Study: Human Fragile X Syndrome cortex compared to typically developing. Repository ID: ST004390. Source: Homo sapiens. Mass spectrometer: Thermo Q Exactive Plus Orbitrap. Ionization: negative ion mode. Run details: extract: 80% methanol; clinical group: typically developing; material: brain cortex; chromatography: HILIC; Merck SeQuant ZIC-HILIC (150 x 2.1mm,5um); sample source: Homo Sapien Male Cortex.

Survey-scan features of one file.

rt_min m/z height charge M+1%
8.27 145.042 5.3e4 - -
8.27 128.047 4.5e4 - -
8.27 155.107 3.7e4 - -
8.27 499.108 3.3e4 - -
8.27 221.047 3.9e4 - -
8.29 298.029 2.0e5 - -
8.29 101.071 1.9e5 - -
8.29 75.007 1.5e5 - -
8.29 319.078 1.2e5 1 16
8.29 402.165 9.7e4 - -
8.29 98.006 8.4e4 - -
8.29 257.078 7.7e4 - -
8.29 368.088 6.8e4 - -
8.29 384.120 6.4e4 - -
8.29 241.012 5.2e4 - -
8.29 337.089 5.1e4 - -
8.29 431.157 5.0e4 - -
8.29 355.136 5.0e4 - -
8.29 107.049 4.8e4 - -
8.29 126.018 4.1e4 - -
8.29 164.115 3.8e4 - -
8.29 326.129 3.8e4 - -
8.29 124.039 3.4e4 - -
8.29 340.561 3.1e4 - -
8.29 407.201 3.0e4 - -
8.30 314.087 4.1e4 - -
8.30 451.165 3.1e4 - -
8.30 457.168 3.1e4 - -
8.32 121.028 3.6e5 - -
8.32 414.130 2.8e5 - -
8.32 79.956 2.4e5 - -
8.32 125.017 2.2e5 - -
8.32 115.002 1.8e5 - -
8.32 89.020 1.0e5 - -
8.32 444.170 7.7e4 1 24
8.32 171.066 6.7e4 - -
8.32 201.019 6.0e4 - -
8.32 459.153 5.6e4 - -
8.32 185.118 5.1e4 - -
8.32 348.103 4.2e4 - -
